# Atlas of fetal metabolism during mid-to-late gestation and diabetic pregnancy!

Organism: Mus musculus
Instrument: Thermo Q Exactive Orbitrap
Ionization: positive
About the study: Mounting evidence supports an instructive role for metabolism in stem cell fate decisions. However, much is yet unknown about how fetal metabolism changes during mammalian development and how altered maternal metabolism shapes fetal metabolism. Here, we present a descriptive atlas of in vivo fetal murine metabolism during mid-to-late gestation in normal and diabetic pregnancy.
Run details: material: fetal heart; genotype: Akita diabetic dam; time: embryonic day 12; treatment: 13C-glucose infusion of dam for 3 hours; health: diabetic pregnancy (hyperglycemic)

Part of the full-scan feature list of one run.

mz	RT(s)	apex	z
444.7693	1133	8.7e3	-
351.0979	1133	6.8e3	-
290.2676	1133	6.4e3	-
322.8566	1136	1.3e5	-
218.8651	1136	8.8e4	-
244.8827	1136	6.8e4	-
140.9171	1136	6.7e4	-
322.8308	1136	5.9e4	-
444.7943	1136	5.7e4	-
382.7942	1136	5.2e4	-
262.8547	1136	5.2e4	-
284.8365	1136	5.0e4	-
338.8047	1136	3.9e4	-
506.7946	1136	2.8e4	-
544.7504	1136	2.4e4	-
164.8971	1136	2.3e4	-
346.8363	1136	2.3e4	-
284.8749	1136	2.0e4	-
222.9011	1136	1.8e4	-
176.8659	1136	1.8e4	-
446.7923	1136	1.7e4	-
94.9402	1136	1.7e4	-
176.8828	1136	1.6e4	-
690.7316	1136	1.5e4	-
94.9053	1136	1.5e4	-
144.9473	1136	1.4e4	-
176.8814	1136	1.4e4	-
324.8289	1136	1.3e4	-
144.9318	1136	1.3e4	-
730.6873	1136	1.3e4	-
828.6440	1136	1.2e4	-
130.9515	1136	1.2e4	-
245.9781	1136	1.2e4	-
246.8810	1136	1.2e4	-
508.7928	1136	1.1e4	-
790.6874	1136	1.1e4	-
400.7663	1136	1.0e4	-
912.6267	1136	9.9e3	-
504.7327	1136	9.7e3	-
340.8030	1136	9.7e3	-
546.7482	1136	9.7e3	-
98.9260	1136	9.4e3	-
250.0625	1136	9.3e3	-
830.6417	1136	8.9e3	-
488.7585	1136	8.8e3	-
226.9098	1136	8.8e3	-
78.9640	1136	7.6e3	-
166.1432	1136	6.9e3	-
636.7176	1136	6.4e3	-
718.6947	1136	5.9e3	-
298.8122	1140	1.8e5	-
276.8304	1140	1.7e5	-
360.8123	1140	1.1e5	-
338.8305	1140	1.0e5	-
232.8409	1140	9.7e4	-
288.0056	1140	9.0e4	1
243.9797	1140	8.4e4	-
238.8747	1140	7.1e4	-
277.0937	1140	6.5e4	1
314.7861	1140	4.9e4	-
300.8103	1140	4.9e4	-
79.9901	1140	4.9e4	-
606.7503	1140	4.8e4	-
278.8286	1140	4.7e4	-
232.0395	1140	4.7e4	-
89.0688	1140	4.4e4	-
460.7682	1140	4.2e4	-
180.8709	1140	4.0e4	-
422.8124	1140	3.7e4	-
522.7686	1140	3.3e4	-
240.8855	1140	3.2e4	-
644.7063	1140	3.2e4	1
362.8101	1140	3.2e4	-
234.8391	1140	3.2e4	-
340.8284	1140	3.1e4	-
324.8544	1140	2.9e4	-
160.9243	1140	2.8e4	-
160.8937	1140	2.3e4	-
378.7841	1140	2.2e4	-
421.1716	1140	2.2e4	-
354.7783	1140	2.2e4	-
608.7483	1140	2.1e4	-
143.9263	1140	2.1e4	-
404.7763	1140	2.0e4	-
744.6615	1140	2.0e4	-
240.8727	1140	1.8e4	-
440.7844	1140	1.6e4	-
482.7506	1140	1.5e4	-
706.7049	1140	1.5e4	-
384.7921	1140	1.5e4	-
462.7662	1140	1.5e4	-
424.8104	1140	1.2e4	-
160.9141	1140	1.2e4	-
750.6697	1140	1.1e4	-
524.7666	1140	1.1e4	-
806.6614	1140	1.1e4	-
582.7059	1140	1.0e4	-
766.6425	1140	9.8e3	-
242.8838	1140	8.6e3	-
183.9186	1140	8.5e3	-
850.6235	1140	7.8e3	-
708.7034	1140	7.6e3	-
356.7764	1140	7.0e3	-
406.7741	1140	7.0e3	-
814.6671	1140	6.7e3	-
101.0711	1140	6.3e3	-
198.9222	1143	5.5e4	-
622.7243	1143	3.6e4	-
398.7686	1143	3.0e4	-
176.8670	1143	1.9e4	-
624.7225	1143	1.9e4	1
316.7841	1143	1.9e4	-
560.7241	1143	1.6e4	-
176.8122	1143	1.3e4	-
746.6608	1143	1.1e4	-
94.9266	1143	1.1e4	-
844.6172	1143	1.1e4	-
157.9791	1143	8.8e3	-
250.0074	1143	8.8e3	-
866.5975	1143	7.9e3	-
726.6822	1143	7.1e3	-
722.6785	1147	1.1e4	-
729.6872	1147	1.0e4	-
682.6610	1147	9.0e3	-
351.1300	1147	8.9e3	-
694.6821	1147	7.4e3	-
562.7221	1150	7.9e3	-
594.7271	1150	6.9e3	-
745.6622	1150	6.2e3	-
736.6725	1150	6.1e3	-
882.5716	1150	5.9e3	-
762.6336	1154	6.8e3	-
212.0128	1160	3.2e4	-
184.0726	1160	8.4e3	-
683.6924	1160	6.4e3	-
420.7502	1164	1.3e4	-
662.6777	1164	1.1e4	-
250.0636	1164	7.8e3	-
172.1690	1167	5.0e3	-
212.1048	1171	4.4e4	-
660.6797	1171	2.1e4	-
676.6531	1171	9.8e3	-
218.1020	1171	8.9e3	-
576.6978	1171	8.6e3	-
738.6524	1171	8.3e3	-
822.6353	1171	7.9e3	-
198.0064	1171	6.9e3	-
498.7238	1171	6.5e3	-
678.6516	1171	5.0e3	-
156.9802	1171	5.0e3	-
376.7862	1174	6.4e4	-
438.7864	1174	3.0e4	-
476.7421	1174	2.7e4	-
638.6978	1174	2.7e4	-
538.7425	1174	1.8e4	-
478.7404	1174	1.4e4	-
640.6963	1174	1.4e4	-
760.6357	1174	1.2e4	-
414.7428	1174	1.1e4	-
212.0493	1174	9.3e3	-
540.7402	1174	8.9e3	-
418.7543	1174	8.8e3	-
370.7524	1174	8.1e3	-
372.7772	1174	7.9e3	-
279.0920	1174	7.3e3	-
454.7232	1174	6.5e3	-
88.0581	1174	6.4e3	-
81.0174	1174	5.8e3	-
256.8602	1174	4.8e3	-
216.1588	1174	4.3e3	-
259.1285	1177	6.4e3	-
228.8847	1177	5.2e3	-
212.1761	1181	5.9e4	-
336.8091	1181	1.5e4	-
234.8647	1181	1.4e4	-
216.9086	1181	1.2e4	-
212.8513	1181	1.0e4	-
290.8309	1181	9.9e3	-
250.1555	1181	9.1e3	-
387.9617	1181	8.6e3	-
376.8011	1181	6.3e3	-
236.8625	1181	6.1e3	-
139.0750	1181	5.6e3	-
342.8266	1181	5.2e3	-
128.0816	1181	4.6e3	-
250.8425	1184	2.5e4	-
254.8641	1184	2.2e4	-
332.7875	1184	1.2e4	-
174.8954	1184	9.9e3	-
438.7495	1184	8.8e3	-
402.7808	1184	7.5e3	-
212.1203	1184	6.0e3	-
212.0140	1188	3.2e4	-
172.9189	1188	2.6e4	-
152.9197	1188	1.9e4	-
320.8355	1188	1.7e4	-
316.8139	1188	1.5e4	-
356.8028	1188	1.1e4	-
422.7748	1188	9.0e3	-
332.8406	1188	7.0e3	-
235.9022	1188	6.8e3	-
260.8977	1188	6.1e3	-
154.9175	1188	6.0e3	-
252.8402	1188	5.3e3	-
212.1787	1191	3.0e4	-
194.8764	1191	2.8e4	-
238.8903	1191	2.5e4	-
274.8574	1191	1.6e4	-
516.8414	1191	9.6e3	-
371.9881	1191	8.1e3	-
212.9111	1191	8.0e3	-
250.8961	1191	7.8e3	-
220.1769	1191	7.3e3	-
282.8797	1191	7.3e3	-
461.1370	1191	4.8e3	-
234.8691	1195	2.9e4	-
218.8907	1195	2.3e4	-
137.9799	1195	1.9e4	-
153.9573	1195	1.9e4	-
196.8776	1195	1.4e4	-
220.8891	1195	7.4e3	-
304.8616	1195	7.2e3	-
574.8027	1195	5.3e3	-
116.1069	1195	4.5e3	-
171.1200	1195	4.2e3	-
300.8401	1198	1.7e4	-
258.8833	1198	1.5e4	-
200.9347	1198	1.3e4	-
211.9566	1198	9.8e3	-
244.9243	1198	8.7e3	-
312.0244	1198	8.4e3	-
112.9312	1198	8.2e3	-
316.8672	1198	7.5e3	-
406.8010	1198	7.3e3	-
412.8468	1198	5.8e3	-
231.9467	1198	5.5e3	-
312.8574	1198	4.6e3	-
209.0682	1202	6.2e4	1
156.9450	1202	3.3e4	-
202.9173	1202	3.1e4	-
272.0319	1202	3.0e4	-
178.9024	1202	2.8e4	-
222.9164	1202	2.3e4	-
142.0261	1202	2.2e4	-
136.9459	1202	2.1e4	-
284.8662	1202	1.6e4	-
158.9215	1202	1.5e4	-
219.9287	1202	1.5e4	-
212.0714	1202	1.4e4	-
500.8677	1202	9.2e3	-
266.9061	1202	8.3e3	-
356.0140	1202	8.2e3	-
235.9561	1202	8.2e3	-
308.8819	1202	8.2e3	-
196.9374	1202	8.2e3	-
278.9115	1202	7.1e3	-
182.9485	1202	7.1e3	-
300.8932	1202	6.6e3	-
112.9798	1202	6.6e3	-
212.9402	1202	6.0e3	-
152.9232	1202	5.8e3	-
204.9149	1202	5.8e3	-
296.8838	1202	5.7e3	-
218.0415	1202	5.3e3	-
277.1982	1202	4.8e3	-
306.0072	1202	4.2e3	-
138.0546	1202	3.7e3	-
218.8950	1205	3.7e4	-
250.8907	1205	1.9e4	-
242.9093	1205	1.5e4	-
180.9036	1205	1.3e4	-
234.9220	1205	1.1e4	-
312.8906	1205	8.8e3	-
289.9329	1205	7.9e3	-
378.8711	1205	7.7e3	-
312.8989	1205	7.4e3	-
290.9088	1205	6.4e3	-
228.9095	1205	6.1e3	-
334.8729	1205	5.6e3	-
371.9781	1205	5.2e3	-
137.0246	1205	4.9e3	-
99.0554	1205	4.6e3	-
356.8880	1208	7.2e3	-
322.9017	1208	5.7e3	-
422.8620	1208	5.6e3	-
183.1374	1208	4.9e3	-
276.8849	1208	4.0e3	-
212.0526	1212	2.0e4	-
118.1203	1215	5.1e3	-
236.1118	1215	5.1e3	-
133.0968	1215	4.7e3	-
296.9167	1219	7.9e3	-
128.9533	1222	1.1e5	-
168.9455	1222	5.2e4	-
212.0577	1222	4.3e4	-
212.0730	1222	1.8e4	-
118.0498	1222	5.1e3	-
206.9430	1225	1.9e4	-
292.9069	1225	8.3e3	-
189.1224	1225	4.1e3	-
212.1176	1229	1.7e4	-
171.9924	1229	5.7e3	-
186.9114	1229	5.5e3	-
244.9396	1229	4.4e3	-
206.1384	1229	4.1e3	-
447.3449	1233	5.1e3	-
175.1184	1233	4.8e3	-
250.9323	1236	1.4e4	-
334.0473	1236	5.3e3	-
342.1686	1236	5.2e3	-
147.1124	1236	4.5e3	-
484.8935	1239	1.1e4	-
212.1201	1239	8.6e3	-
218.9479	1243	2.8e4	-
164.9295	1243	2.0e4	-
184.9608	1243	1.6e4	-
328.9091	1243	6.9e3	-
240.9424	1243	5.6e3	-
258.9278	1243	4.9e3	-
142.9477	1247	2.8e4	-
362.8965	1247	1.0e4	-
406.8860	1247	8.0e3	-
284.9193	1247	6.1e3	-
216.1224	1247	5.3e3	-
270.1800	1247	4.7e3	-
378.8995	1247	4.7e3	-
268.8923	1250	2.0e4	-
180.9635	1250	1.4e4	-
226.1068	1250	5.1e3	-
343.8936	1250	4.7e3	-
299.2569	1250	4.1e3	-
129.0656	1250	3.7e3	-
102.0131	1253	6.9e3	-
362.0216	1253	6.3e3	-
122.9697	1253	5.0e3	-
189.1226	1253	4.9e3	-
216.1951	1253	3.9e3	-
163.0324	1257	1.6e4	-
212.1169	1257	1.2e4	-
321.9113	1257	7.1e3	-
124.0410	1257	7.0e3	-
200.1829	1257	6.7e3	-
122.0963	1257	5.1e3	-
234.0891	1257	4.3e3	-
201.9722	1257	4.1e3	-
125.0377	1261	1.1e4	-
128.0704	1261	6.6e3	-
223.9535	1261	6.3e3	-
121.9729	1261	5.3e3	-
314.1779	1261	4.6e3	-
164.0493	1261	4.0e3	-
143.0392	1264	1.1e5	1
140.9711	1264	5.1e4	-
188.9410	1264	6.5e3	-
113.0709	1264	4.8e3	-
325.9592	1264	4.5e3	-
212.0579	1267	4.9e4	-
145.0967	1267	5.6e3	-
277.1981	1267	4.4e3	-
222.1116	1267	4.2e3	-
154.0858	1267	4.1e3	-
129.0656	1271	4.4e3	-
199.9893	1271	4.3e3	-
282.9241	1274	7.0e3	-
380.0198	1274	4.7e3	-
161.9983	1274	4.4e3	-
111.1168	1274	4.1e3	-
421.3202	1274	4.1e3	-
217.9491	1278	9.9e3	-
255.2311	1278	3.7e3	-
215.9728	1281	2.7e4	-
212.1226	1281	2.3e4	-
228.9501	1281	1.9e4	-
278.9268	1281	8.7e3	-
214.9386	1281	8.5e3	-
212.1197	1281	6.9e3	-
169.0854	1281	6.3e3	-
384.9040	1281	5.9e3	-
213.0637	1281	5.6e3	-
298.9205	1281	5.0e3	-
137.0246	1281	4.5e3	-
113.0961	1281	4.3e3	-
219.9821	1285	3.7e4	-
142.0052	1285	3.5e4	-
199.9954	1285	2.5e4	-
178.9681	1285	2.1e4	-
296.9249	1285	2.0e4	-
145.0184	1285	1.5e4	-
262.9375	1285	1.1e4	-
203.9931	1285	8.4e3	-
222.9456	1285	8.3e3	-
280.9104	1285	8.3e3	-
148.0963	1285	7.4e3	-
239.9314	1285	6.6e3	-
165.0700	1285	6.0e3	-
187.1323	1285	5.8e3	-
275.9402	1285	5.3e3	-
372.0319	1285	5.1e3	-
198.0004	1288	2.6e4	-
264.9326	1288	8.0e3	-
